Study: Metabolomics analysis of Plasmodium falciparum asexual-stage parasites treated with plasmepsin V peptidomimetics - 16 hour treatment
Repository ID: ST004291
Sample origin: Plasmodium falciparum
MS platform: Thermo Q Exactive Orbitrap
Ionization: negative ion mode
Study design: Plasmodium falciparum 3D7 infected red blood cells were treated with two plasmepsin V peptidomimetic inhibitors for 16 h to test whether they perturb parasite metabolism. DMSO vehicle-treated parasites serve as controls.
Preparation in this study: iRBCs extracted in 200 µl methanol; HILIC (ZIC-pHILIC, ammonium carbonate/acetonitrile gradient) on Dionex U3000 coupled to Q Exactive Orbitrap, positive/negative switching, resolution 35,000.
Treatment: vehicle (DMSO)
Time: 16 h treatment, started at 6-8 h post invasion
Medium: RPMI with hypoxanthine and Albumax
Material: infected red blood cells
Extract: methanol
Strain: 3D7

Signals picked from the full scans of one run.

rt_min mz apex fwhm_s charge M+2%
27.65 277.145 7.8e5 11 1 -
27.65 207.139 5.6e5 17 1 -
27.74 288.156 5.1e5 15 1 -
27.76 166.054 1.1e6 106 1 6
27.77 100.986 4.6e6 36 1 -
27.82 224.166 4.5e5 19 - -
27.83 94.981 1.1e6 30 - -
27.83 182.010 3.7e5 34 - -
27.91 225.161 3.2e7 39 - -
27.93 487.306 3.1e6 36 1 34
27.93 261.137 4.6e5 38 - -
27.94 339.200 1.2e6 33 1 -
27.96 226.164 4.4e6 38 1 -
28.00 325.184 2.6e6 31 1 -
28.00 312.172 6.5e5 30 - -
28.02 495.292 8.0e5 36 - -
28.05 451.329 3.9e7 37 - -
28.05 535.311 1.5e6 36 - -
28.05 557.294 5.8e5 36 - -
28.06 513.329 2.5e7 35 1 -
28.06 739.499 1.5e7 32 - -
28.06 761.482 2.1e6 31 1 -
28.06 699.481 1.8e6 32 - -
28.09 452.332 1.1e7 37 - -
28.09 678.502 6.3e6 33 - -
28.09 473.311 3.4e6 36 1 -
28.09 213.186 5.9e5 30 - -
28.09 516.332 5.1e5 44 - -
28.11 700.484 7.8e5 31 1 -
28.11 248.080 5.3e5 21 2 -
28.12 740.502 6.4e6 32 - -
28.12 783.464 6.2e5 33 1 -
28.14 677.499 1.4e7 32 - -
28.14 311.169 2.9e6 31 - -
28.14 453.335 1.7e6 38 1 -
28.14 536.315 4.5e5 35 - -
28.14 845.465 4.0e5 29 - -
28.16 515.330 3.1e6 42 - -
28.16 297.153 9.2e5 30 1 -
28.16 391.285 7.0e5 20 1 -
28.16 243.197 4.3e5 26 - -
28.19 763.500 4.3e5 32 - -
28.20 741.505 1.7e6 29 1 -
28.20 679.505 1.5e6 30 1 -
28.22 114.936 5.3e5 41 - -
28.50 213.115 6.5e5 20 1 -
28.87 258.052 5.1e5 24 1 -
